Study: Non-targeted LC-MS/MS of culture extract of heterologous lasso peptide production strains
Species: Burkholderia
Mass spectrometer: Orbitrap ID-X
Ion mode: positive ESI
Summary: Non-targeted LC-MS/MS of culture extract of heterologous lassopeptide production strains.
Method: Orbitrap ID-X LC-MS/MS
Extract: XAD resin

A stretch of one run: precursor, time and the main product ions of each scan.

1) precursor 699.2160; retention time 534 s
strong (>30%): 89.062 133.089 87.046
medium (5-30%): 177.116 89.055 101.062 102.070 133.076 129.094 85.067 147.105 87.039
weak (<5%): 109.078 87.064

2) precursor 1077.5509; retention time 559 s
strong (>30%): 1018.543 958.521 888.479 818.436
medium (5-30%): 948.500 133.087 817.433 887.476 556.257 557.261 791.426 957.519 119.835 627.303

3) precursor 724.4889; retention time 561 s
strong (>30%): 89.061 133.088 87.045
medium (5-30%): 101.061 177.115 147.104 129.093 85.066 103.077 87.064 191.131 102.069
weak (<5%): 90.064 117.093

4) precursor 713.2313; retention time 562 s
strong (>30%): 89.061 133.088 87.045
medium (5-30%): 101.061 177.115 147.104 129.093 103.077 191.131 85.066 102.069
weak (<5%): 109.077 87.064 117.093

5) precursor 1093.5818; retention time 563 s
strong (>30%): 1093.580 1033.557 973.538
medium (5-30%): 903.495 588.278 658.319 833.453 718.341 871.504 963.517
weak (<5%): 338.209 444.236 801.463 500.261

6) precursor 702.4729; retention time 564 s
strong (>30%): 89.062 133.089 87.046
medium (5-30%): 101.062 177.116 89.055 147.105 129.094 103.078 191.132 133.076 85.067 87.039
weak (<5%): 117.094

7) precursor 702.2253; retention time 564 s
strong (>30%): 89.061 133.088 87.045
medium (5-30%): 101.061 177.115 147.104 129.093 103.077 85.066 191.131 102.069 87.064
weak (<5%): 117.093 90.064

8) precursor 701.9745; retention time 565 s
strong (>30%): 89.061 133.088 87.045
medium (5-30%): 101.061 177.116 129.093 147.104 103.076 191.130 173.121 85.066 102.069 109.077
weak (<5%): 116.084

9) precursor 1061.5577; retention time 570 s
strong (>30%): 1061.556 1001.534 941.513
medium (5-30%): 871.471 556.252 626.294 801.430 839.481 412.211 686.315 931.492
weak (<5%): 482.251 769.440 338.209

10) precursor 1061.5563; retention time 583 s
strong (>30%): 941.516 1001.536 977.636
medium (5-30%): 977.134 626.299
weak (<5%): 500.265 247.177 196.046 313.011 119.966

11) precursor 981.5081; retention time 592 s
strong (>30%): 817.479 937.522 877.500 787.469
medium (5-30%): 981.516 717.426 510.247
weak (<5%): 173.129 847.491 450.227 608.338 494.255 747.439 201.124

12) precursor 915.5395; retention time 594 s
strong (>30%): 855.514 795.494
medium (5-30%): 837.504 698.443 173.128 98.060 208.133 777.479 680.428 154.086 268.154 518.291 201.124
weak (<5%): 150.092

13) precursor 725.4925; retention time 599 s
strong (>30%): 89.061 133.088 177.115 87.045
medium (5-30%): 220.159 176.131 221.143 102.069 117.093 264.186 199.129 132.104 124.083 155.102

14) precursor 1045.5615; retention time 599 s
strong (>30%): 1045.558 985.537 925.516
medium (5-30%): 855.474 540.256 610.298 785.432 823.485 915.496 670.320 396.215
weak (<5%): 753.443 466.257 338.208

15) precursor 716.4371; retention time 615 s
strong (>30%): 89.061 133.088 105.071
medium (5-30%): 225.131 87.045 177.115 575.515 503.316 117.093 121.067 147.083 269.159 373.224 115.077

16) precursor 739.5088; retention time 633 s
strong (>30%): 89.061 133.088 177.115 87.045
medium (5-30%): 102.069 221.142 199.129 155.102 117.093 124.083 146.096 131.072 103.077
weak (<5%): 134.091

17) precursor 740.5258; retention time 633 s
strong (>30%): 89.061 133.088 177.115
medium (5-30%): 87.045 221.143 117.093 102.069 124.083 155.102 173.157 103.077 101.061 147.104 131.073

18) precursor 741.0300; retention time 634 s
strong (>30%): 89.061 133.088 177.115
medium (5-30%): 87.045 221.142 117.093 102.069 155.102 124.083
weak (<5%): 353.224 131.072 90.064 134.092 283.181

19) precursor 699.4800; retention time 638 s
strong (>30%): 89.061 133.088 101.061
medium (5-30%): 177.115 83.050 87.045 188.106 144.079 393.219 221.142 117.093 166.093 283.181 90.064

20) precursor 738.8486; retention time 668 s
strong (>30%): 89.061 133.088 177.115 87.045
medium (5-30%): 221.142 199.129 117.093 102.069 155.102 124.083 103.077 147.104 101.061 115.077

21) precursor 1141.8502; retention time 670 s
strong (>30%): 117.090 175.133
medium (5-30%): 118.094 115.075 233.175 176.135 1060.208 567.675 235.179 1073.694 814.857 126.860 313.208 233.069

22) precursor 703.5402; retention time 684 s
strong (>30%): 89.061 133.088
medium (5-30%): 134.091 504.320 87.045 90.064 177.115 503.316 117.093
weak (<5%): 191.131 131.072 178.119 233.179 221.142

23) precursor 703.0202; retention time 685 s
strong (>30%): 89.062 133.089
medium (5-30%): 89.055 133.076 503.319 87.046 177.116 191.132 134.092 117.094
weak (<5%): 233.181 504.323 90.065 249.176

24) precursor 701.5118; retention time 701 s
strong (>30%): 131.072 103.077
medium (5-30%): 117.093 89.061 233.179 175.136 115.077 133.088 87.045
weak (<5%): 189.116 97.066 177.115 132.076 99.082

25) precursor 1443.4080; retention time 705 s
strong (>30%): 355.069 285.010 359.028 299.062 356.070 429.089
medium (5-30%): 357.068 149.044 281.051 360.028 371.101 268.978 341.018 225.043

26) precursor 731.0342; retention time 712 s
strong (>30%): 131.072 103.077
medium (5-30%): 89.061 117.093 133.088 115.077 233.179 87.045 563.517 175.136 155.013 132.076 663.474 177.114

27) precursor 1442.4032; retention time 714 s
strong (>30%): 355.069 359.028 299.062 285.010 429.089 356.070
medium (5-30%): 149.044 281.051 371.101 360.028 268.979 341.018 225.043 430.089

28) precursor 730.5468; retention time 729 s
strong (>30%): 125.098 115.114 143.109
medium (5-30%): 97.103 411.319 127.114 267.201 269.216 89.061
weak (<5%): 409.304 99.118 133.088 229.221 285.212

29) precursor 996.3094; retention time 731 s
strong (>30%): 355.070 359.028 285.010 299.062
medium (5-30%): 429.089 371.102 281.052 341.018 268.979 149.045 223.064 225.043 445.121
weak (<5%): 373.081

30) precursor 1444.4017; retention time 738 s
strong (>30%): 355.071 359.030 285.011 356.072 299.064 357.069 360.030
medium (5-30%): 149.045 429.092 361.028 430.092 281.053 371.103 268.980

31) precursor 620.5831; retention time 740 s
strong (>30%): 239.149 89.059 133.086
medium (5-30%): 177.112 195.123 151.096
weak (<5%): 87.044 620.580 117.091 115.075 157.122

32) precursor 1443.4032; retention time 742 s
strong (>30%): 355.071 285.011 357.069 299.063 356.071 359.029 361.027 149.045 360.030
medium (5-30%): 429.091 431.089 281.051 300.064 341.020

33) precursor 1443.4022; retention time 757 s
strong (>30%): 355.070 359.028 285.010 299.062 356.071 429.090
medium (5-30%): 149.045 357.068 281.051 371.101 360.028 341.018 225.043 268.978

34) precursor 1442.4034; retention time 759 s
strong (>30%): 355.070 359.028 299.062 285.010
medium (5-30%): 429.089 341.018 371.101 281.052 149.044 268.978 225.043 221.084 415.038 445.120

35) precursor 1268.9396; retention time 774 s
strong (>30%): 133.087 1268.948 177.114
medium (5-30%): 117.092 221.141 131.071 1251.927 175.098 215.128 151.149 309.195 245.214 127.076 283.177

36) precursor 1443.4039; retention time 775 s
strong (>30%): 355.070 359.028 285.010 299.062 356.070 429.089
medium (5-30%): 149.045 281.052 371.102 268.979 357.068 341.018 225.043 360.029

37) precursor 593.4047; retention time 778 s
strong (>30%): 451.303 309.204 167.104 165.089
medium (5-30%): 310.311 593.401 239.149 309.327 327.337
weak (<5%): 89.060 133.086 185.115 240.153

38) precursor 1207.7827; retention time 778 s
strong (>30%): 923.583 353.169 781.484 187.071 639.385 497.284 189.087 495.268
medium (5-30%): 355.184 331.187 1065.684 351.153 637.363 1022.433

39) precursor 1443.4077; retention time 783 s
strong (>30%): 355.069 359.028 285.010 299.062 429.089 356.070
medium (5-30%): 149.045 281.052 360.029 268.979 341.017 371.101 225.043 430.089

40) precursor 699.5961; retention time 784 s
strong (>30%): 105.003
medium (5-30%): 104.994 429.315 97.103 85.103 83.087
weak (<5%): 89.007 111.119 357.292

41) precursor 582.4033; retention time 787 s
strong (>30%): 582.403 282.279
medium (5-30%): 299.306 281.296 89.059 537.537 133.086
weak (<5%): 371.227 282.316 282.244 87.044 570.534 267.174 554.068

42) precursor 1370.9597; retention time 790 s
strong (>30%): 663.452 495.265 607.390 551.328
medium (5-30%): 439.203 708.510 383.141
weak (<5%): 327.078

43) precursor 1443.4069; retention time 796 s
strong (>30%): 355.070 359.028 285.010 299.062 356.070
medium (5-30%): 429.089 149.045 281.052 371.101 268.979 360.029 341.018 357.069 225.043

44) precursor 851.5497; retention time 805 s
strong (>30%): 283.152 425.252 567.351 709.449
medium (5-30%): 141.052 851.552
weak (<5%): 425.184 567.452 283.189

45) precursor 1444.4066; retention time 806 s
strong (>30%): 355.071 357.069 359.030 285.011 356.072 299.064 361.027 149.045 360.031
medium (5-30%): 429.091 281.053 300.064 286.011 301.062

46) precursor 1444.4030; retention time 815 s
strong (>30%): 355.073 359.032 299.065 285.013 356.074 357.072 429.094
medium (5-30%): 360.032 149.046 281.054 225.045 341.021 286.013 268.981

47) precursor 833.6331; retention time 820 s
strong (>30%): 89.059 133.086
medium (5-30%): 635.385 177.112 563.503 131.070
weak (<5%): 221.138 175.096 309.192 283.173 117.091 226.951 549.486 722.505

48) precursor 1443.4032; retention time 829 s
strong (>30%): 355.070 359.028 299.062 285.010 356.070
medium (5-30%): 429.089 149.045 281.051 371.101 360.029 341.018 268.979 357.067 300.062

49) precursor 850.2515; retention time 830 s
strong (>30%): 355.070 359.029 299.062 285.010
medium (5-30%): 371.102 429.089 223.064 281.052 341.019 149.045 268.979 225.043 445.121 91.057

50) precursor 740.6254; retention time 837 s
strong (>30%): 89.061 133.088
medium (5-30%): 239.153 87.045 101.061 95.087 611.485 221.142 177.115 151.151 351.281 499.358 149.083 425.320

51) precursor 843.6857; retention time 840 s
strong (>30%): 843.689
medium (5-30%): 707.498 117.091
weak (<5%): 89.060 107.039
